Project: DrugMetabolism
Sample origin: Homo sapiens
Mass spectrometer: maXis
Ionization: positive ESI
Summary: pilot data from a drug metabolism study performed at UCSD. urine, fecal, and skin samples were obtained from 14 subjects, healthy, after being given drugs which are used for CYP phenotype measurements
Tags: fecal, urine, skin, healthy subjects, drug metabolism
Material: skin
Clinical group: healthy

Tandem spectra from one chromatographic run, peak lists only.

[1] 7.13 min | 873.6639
strong (>30%): 873.6635
medium (5-30%): 255.2324 870.7004 871.6505
weak (<5%): 115.0656 175.1122 211.1638 215.1657 256.2357 266.1520 291.1567 365.1096 459.3726 793.5831 869.6298 869.7115 870.5738 871.5659

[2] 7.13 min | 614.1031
strong (>30%): 99.0766 117.0870 137.1038 227.1957 253.8485 283.2637 411.3629 611.5201 612.5230
medium (5-30%): 159.1419 166.1211 175.1317 204.1571 215.1539 233.1697 282.2790 389.2576 505.3421

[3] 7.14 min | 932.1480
strong (>30%): 932.1441
medium (5-30%): 929.1702 929.6573 930.1709 930.6307
weak (<5%): 99.0754 117.0865 175.1301 186.1256 235.1611 273.1876 331.2173 505.3384 621.4147 737.5050 795.5392 853.5780 928.6456

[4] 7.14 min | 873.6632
strong (>30%): 873.6621
medium (5-30%): 869.6105 869.7200 870.5927 870.7066 871.6335 871.6902
weak (<5%): 159.1348 230.0384 255.2084 255.2319 256.2356 282.0472 289.1629 327.2178 380.7640 393.2256 871.5820

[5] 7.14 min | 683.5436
strong (>30%): 681.5624 683.5439
medium (5-30%): 309.2778 310.2826 366.1398 403.2428 680.5516
weak (<5%): 99.0751 109.0965 175.1382 233.1753 337.0936 338.1010 339.1162 365.1388 378.7147 404.2496 679.5501

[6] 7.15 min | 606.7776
strong (>30%): 99.0779 108.0824 117.0869 166.1246 175.1304
medium (5-30%): 115.0723 157.1199 195.1460 227.2005 233.1726 261.1835 271.1894 283.2557 291.2174 349.2616 350.3045 425.3129 483.3636

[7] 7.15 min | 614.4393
strong (>30%): 108.0848 117.0880 137.1048 215.1452 283.2632 611.5227
medium (5-30%): 81.0274 166.1248 175.1320 186.1253 195.8003 227.1990 233.1748 279.2248 284.2652 291.2180 447.2851 612.5237

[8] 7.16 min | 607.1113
strong (>30%): 87.0392 108.0838 117.0870 175.1295 233.1747 350.3076
medium (5-30%): 99.0613 115.0694 137.1023 157.1197 163.0932 166.1274 195.1469 204.1530 205.1679 309.2321 603.4722 605.4008

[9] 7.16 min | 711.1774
strong (>30%): 707.5805 708.5792 709.5648
medium (5-30%): 115.0705 117.0866 137.1070 157.1197 166.1260 175.1303 215.1503 233.1750 244.1674 253.8449 365.1357 366.1403 447.2919 707.4948 709.4930

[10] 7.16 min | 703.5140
strong (>30%): 108.0831 115.0723 117.0871 175.1328 255.2331 283.2654 291.2173 309.2806 703.5137
medium (5-30%): 99.0763 137.1049 233.1732 365.1344 699.5438 699.5716 700.5175 700.5735 701.5267

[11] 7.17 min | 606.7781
strong (>30%): 108.0828 115.0711 117.0876 137.1049 166.1250 175.1313 233.1752 350.3071
medium (5-30%): 87.0388 99.0760 101.0954 118.0916 157.1191 195.1474 234.1797 262.1969 349.2606 425.3118

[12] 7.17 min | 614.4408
strong (>30%): 108.0819 117.0850 137.1046 166.1245 176.7898 195.1452 227.1989 255.2277 283.2612 291.2208 611.5175
medium (5-30%): 87.0411 101.0917 175.1324 233.1716 349.2560 448.2961 577.5098

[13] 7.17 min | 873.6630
strong (>30%): 873.6651
medium (5-30%): 255.2276 870.6480 871.6746
weak (<5%): 103.0725 111.0768 147.0992 185.1194 195.1313 256.2338 320.1975 338.2248 666.3257 843.6465 866.8374 869.4576 869.6484 870.7157

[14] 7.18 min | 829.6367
strong (>30%): 829.6352
medium (5-30%): 827.6407
weak (<5%): 189.0978 217.1900 255.2336 256.1982 281.2507 283.2569 309.2812 351.3025 411.3628 825.5930 825.6447 825.6788 826.6000 826.6260 826.6856 827.5600

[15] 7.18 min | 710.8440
strong (>30%): 707.5816 708.5788
medium (5-30%): 87.0410 99.0765 108.0788 115.0706 117.0850 166.1243 175.1327 195.1451 273.1889 291.2183 331.2234 365.1348 563.3779 689.6043 707.4970 708.4948

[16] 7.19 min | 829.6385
strong (>30%): 829.6381
medium (5-30%): 255.2322 827.6483
weak (<5%): 89.0549 117.0874 159.1367 174.1307 281.2535 297.2742 309.2843 312.2637 319.2292 325.2692 429.0836 573.4915 825.6495 826.6790 827.5356

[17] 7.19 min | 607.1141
strong (>30%): 108.0821 117.0871 175.1327
medium (5-30%): 87.0386 99.0766 121.1079 133.0834 137.1064 157.1217 158.1244 176.1317 233.1725 251.1846 291.2177 350.3098 351.3065 367.2733 605.4896

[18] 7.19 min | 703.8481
strong (>30%): 108.0821 117.0872 137.1038 166.1271 175.1282 233.1746 255.2331 309.2826 701.5259
medium (5-30%): 87.0383 99.0763 101.0924 115.0710 118.0912 176.1358 234.1756 283.2614 700.5673

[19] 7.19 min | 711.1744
strong (>30%): 117.0860 175.1309 707.5760 708.5836 709.5620
medium (5-30%): 99.0763 108.0841 115.0722 137.1029 166.1263 195.1405 206.1376 215.1490 244.1686 262.1942 349.2567 447.2990 505.3413

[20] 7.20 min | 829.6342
strong (>30%): 829.6351
medium (5-30%): 825.6771 827.6467
weak (<5%): 137.0999 157.1217 192.0998 227.1274 255.2413 256.2396 279.2392 281.2534 295.0551 489.0983 641.4429 795.5709 825.5577 825.6241 826.6680

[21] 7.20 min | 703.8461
strong (>30%): 108.0831 115.0725 117.0877 175.1316 233.1764
medium (5-30%): 87.0397 118.0894 157.1199 166.1238 255.2330 262.1990 283.2601 291.2137 309.2771 365.1309 425.3173 483.3586 541.3839

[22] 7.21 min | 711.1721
strong (>30%): 108.0815 117.0884 137.1050 175.1309 707.5840 708.5825 709.5634
medium (5-30%): 115.0714 157.1206 166.1256 195.1496 215.1437 233.1734 235.1615 262.1956 563.3799 679.4550 707.4914

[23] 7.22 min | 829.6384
strong (>30%): 829.6362
weak (<5%): 119.0825 175.1293 195.1348 215.1458 243.1530 255.2282 256.2340 256.2570 413.3789 559.3780 626.4578 825.6841 826.6041 826.6860 826.8918 827.5632 827.6538

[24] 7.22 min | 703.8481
strong (>30%): 99.0777 115.0708 117.0889 137.1051 166.1247 175.1319 233.1715 309.2794
medium (5-30%): 108.0837 157.1210 195.1488 204.1496 224.1707 291.2170 365.1324 700.5334 700.5720 701.5029

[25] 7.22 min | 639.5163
strong (>30%): 637.5371 639.5173
medium (5-30%): 309.2775 636.5246
weak (<5%): 117.0867 133.0898 217.1099 243.1604 291.2247 308.2700 310.2754 325.2016 340.2967 387.2260 406.2263 427.3358 604.5367 636.4619

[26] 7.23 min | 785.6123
strong (>30%): 785.6084
weak (<5%): 81.0253 117.0854 124.0801 137.1062 175.1330 183.1185 204.1446 255.2323 269.2415 309.2789 325.2165 781.5985 781.6548 782.6080 782.8574 783.6036 783.6221

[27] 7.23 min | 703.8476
strong (>30%): 115.0738 117.0864 175.1292 309.2828
medium (5-30%): 87.0372 99.0778 108.0806 137.1064 157.1204 166.1311 176.1286 204.1492 233.1705 283.2592 291.2166 310.2819 365.1340 701.5286

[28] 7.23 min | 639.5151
strong (>30%): 637.5368 639.5162
medium (5-30%): 217.1032 309.2778 636.5237
weak (<5%): 199.1446 204.0876 223.0959 247.1608 281.2452 284.1893 310.2768 325.1945 378.3465 451.3702 467.8302 576.8839 635.5197

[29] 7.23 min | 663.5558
strong (>30%): 663.5548
medium (5-30%): 255.2356 281.2461 283.2614 407.3594 495.2690 551.3323 607.3849 660.4590
weak (<5%): 146.9074 207.1415 309.2740 311.2930 312.2921 413.3951 472.8067 660.5380 661.4911

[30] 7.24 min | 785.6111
strong (>30%): 785.6112
medium (5-30%): 781.6605 783.6308
weak (<5%): 99.0773 101.0906 108.0805 117.0895 157.1206 175.1314 233.1693 255.2325 256.2340 262.2591 311.2924 782.5510 782.6573 783.5907 783.8705

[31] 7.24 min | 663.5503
strong (>30%): 255.2296 663.5486
medium (5-30%): 283.2624 551.3281 607.3900 661.4988
weak (<5%): 256.2331 379.2951 397.4024 495.2646 527.4577 552.3372 660.4274 660.4627 660.5337 660.6069 660.9637 661.5897

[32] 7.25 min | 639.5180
strong (>30%): 637.5386 639.5176
medium (5-30%): 281.2430 309.2768 636.5241
weak (<5%): 117.0881 143.1075 178.0944 195.0917 233.0745 257.2270 267.2326 286.8481 306.2556 385.2293 594.0591 635.4629 637.4074

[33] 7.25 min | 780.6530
strong (>30%): 255.2304 780.6577
medium (5-30%): 117.0863 183.2086 227.1617 256.2472 262.2519 283.2655 291.2132 299.2555 317.2708 342.1465 719.6224 763.6403 777.0241 777.5693 778.0323 778.5451

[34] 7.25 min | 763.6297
strong (>30%): 255.2328
medium (5-30%): 99.0774 117.0861 133.0815 157.1213 175.1358 256.2352 269.2468 291.2221 299.2569 760.5815
weak (<5%): 101.0887 115.0710 135.0965 283.2577 581.4205 599.4351 761.5565

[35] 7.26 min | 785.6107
strong (>30%): 785.6114
weak (<5%): 115.0718 117.0885 157.1209 166.1219 195.8077 233.1788 254.1822 255.2318 256.2322 312.2231 781.6552 782.5425 782.6091 782.6697 782.8649 783.5472 783.6339

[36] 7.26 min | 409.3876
strong (>30%): 135.1150 163.1480 409.3831
medium (5-30%): 95.0791 137.1369 149.1311 151.1103 151.1494 177.1663 191.1735 203.1873 205.1934 231.2121 245.1027 271.2500 285.2547 351.2177 395.4008

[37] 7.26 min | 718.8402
strong (>30%): 244.1662 255.2332 256.2315 409.2654
medium (5-30%): 99.0766 166.1249 175.1313 186.1263 257.8546 267.1767 269.2458 283.2607 293.2028 351.7297 408.2558 447.2876 496.3351 716.5432

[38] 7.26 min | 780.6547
strong (>30%): 255.2311 780.6522
medium (5-30%): 108.0862 117.0888 158.1231 206.1439 256.2390 283.2477 368.9491 387.3128 554.8751 653.4036 719.6056 720.6041 777.5385 778.0324 778.5620 778.6562

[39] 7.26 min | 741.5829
strong (>30%): 741.5850
medium (5-30%): 115.0722 117.0865 175.1288 233.1765 411.3629 412.3659 738.5878 739.5646 739.6025
weak (<5%): 99.0777 108.0823 244.1669 309.2903 310.2708 315.2914 431.3564 740.0021

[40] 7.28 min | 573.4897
strong (>30%): 227.2026 255.2322 395.3679 396.3757 413.3780 414.3821
medium (5-30%): 125.1298 135.1048 137.1104 145.0998 160.1183 187.1448 219.2113 256.2359 337.1103 337.1365 397.3772 554.4548

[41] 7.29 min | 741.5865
strong (>30%): 741.5849
medium (5-30%): 117.0873 739.6011
weak (<5%): 99.0788 108.0814 115.0711 118.0913 157.1153 175.1313 175.1491 233.1700 291.2112 309.2803 411.3582 433.3081 679.4578 738.6252 739.5497

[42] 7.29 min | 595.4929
strong (>30%): 595.4889
medium (5-30%): 592.5389 593.5107
weak (<5%): 137.0769 173.1393 212.0992 271.0401 283.2534 310.3110 350.3281 352.2850 352.3253 425.3165 433.3012 551.8521 552.0061 593.3607 593.5983

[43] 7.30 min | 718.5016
strong (>30%): 255.2323
medium (5-30%): 99.0766 115.0690 117.0886 157.0983 157.1240 256.2336 269.2510 302.2084 322.2083 387.3136 409.2681 409.7697 438.2836 467.8027 525.3438 612.4138 715.5348

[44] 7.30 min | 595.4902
strong (>30%): 595.4904
medium (5-30%): 593.5172
weak (<5%): 97.0092 101.0587 133.0809 137.1346 143.0555 247.1890 277.1998 313.2889 407.3659 409.2550 430.3914 473.2257 575.4973 592.3325 592.4380 592.4955

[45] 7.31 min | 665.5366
strong (>30%): 663.5551 665.5351
medium (5-30%): 495.2589 551.3209 607.3789 650.5679 662.4793 663.4667
weak (<5%): 99.1127 106.0755 184.0843 281.2451 283.2591 330.2665 471.3741 662.3856 662.5808 663.6376

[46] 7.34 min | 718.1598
strong (>30%): 255.2327
medium (5-30%): 117.0867 244.1682 247.8277 256.2361 267.1761 409.2753 409.7725 447.2930 467.3123 467.8144 524.3406 554.8884 612.4036 612.9249 679.4597 714.5941 715.5471

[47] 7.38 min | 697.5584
strong (>30%): 697.5600
weak (<5%): 108.0833 115.9622 117.0927 203.1778 239.1791 251.1326 285.1958 365.1357 407.3855 425.3018 436.1545 469.3466 532.3320 694.6537 695.5060 695.5931 695.9826

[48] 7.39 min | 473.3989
strong (>30%): 165.0881 207.1000 473.3987
medium (5-30%): 83.0810 153.0874 164.0819 166.0907 192.9992 195.1011 208.1042 274.2530 287.0331 288.1495 430.3749 431.3871 432.3859 470.4077 471.3342

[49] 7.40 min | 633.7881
strong (>30%): 81.0269 99.0780 108.0821 115.0707 117.0873 137.1047 166.1279 175.1306 186.1222 195.8031 215.1482 233.1738 244.1650 273.1877 291.2156 389.2565 631.4496
medium (5-30%): 87.0388

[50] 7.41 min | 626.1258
strong (>30%): 623.0336
medium (5-30%): 108.0819 117.0875 137.1057 175.1327 622.0293 624.0349
weak (<5%): 87.0387 101.0882 115.0715 166.1271 233.1784 245.9360 247.9306 248.9185 291.2173 478.9949 541.0045

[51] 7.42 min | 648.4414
strong (>30%): 337.1033 648.4420
medium (5-30%): 117.0875 175.1331 338.1040 438.2863 645.4855
weak (<5%): 95.0812 101.0922 137.1061 186.1235 239.1539 262.1935 335.2204 367.2209 423.1949 633.5271 646.4919

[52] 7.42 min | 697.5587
strong (>30%): 697.5587
weak (<5%): 291.2180 323.0930 332.1956 387.2483 415.2802 459.2319 460.7791 469.3537 474.7567 680.8796 694.4788 694.5587 694.9896 695.4575 695.4918 695.5546 695.9797

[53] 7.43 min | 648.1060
strong (>30%): 337.1057 648.1078
medium (5-30%): 117.0865 338.1065
weak (<5%): 175.1336 186.1260 201.1651 214.1270 215.1444 233.1761 244.1661 325.2193 409.7801 447.2836 505.3283 627.9360 644.5082 645.4935

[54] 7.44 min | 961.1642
strong (>30%): 961.1656
weak (<5%): 273.1854 430.3023 563.3867 564.3897 621.4182 668.4575 679.4571 737.5087 795.5311 911.6427 957.6400 957.7240 958.2032 958.5682 958.6894 959.1866 959.6470

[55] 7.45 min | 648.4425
strong (>30%): 337.1043 648.4410
medium (5-30%): 338.1071
weak (<5%): 99.0757 137.1056 191.0169 206.1350 235.1652 247.8267 249.0427 331.2248 343.1930 545.3758 640.6027 644.9463 645.4432 645.5049 646.4460

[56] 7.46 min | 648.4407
strong (>30%): 337.1059 648.4409
medium (5-30%): 338.1087 645.3545
weak (<5%): 99.0766 215.1410 253.1502 263.1277 267.1883 298.0976 342.2259 358.1964 541.3602 645.4351 646.1221 646.3842 646.4468 646.4798

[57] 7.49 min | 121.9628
strong (>30%): 121.9630
medium (5-30%): 122.0935

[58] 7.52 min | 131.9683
strong (>30%): 121.9626
medium (5-30%): 90.9438 107.9382 111.9384 113.9640 116.9687 131.9674
weak (<5%): 80.9233 90.8960 105.9553 117.9533 120.9580 123.9635

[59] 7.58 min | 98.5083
strong (>30%): 86.9996 96.0052
medium (5-30%): 86.0017 88.0020 90.9408 97.0045

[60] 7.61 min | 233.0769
strong (>30%): 233.0801
medium (5-30%): 144.9556 145.0145 149.0789 152.9338 160.9842 161.0557 167.9691 192.9800 197.0100 198.0015 201.8802 203.0390 208.8860 208.9744 210.9978 215.0200 218.0685
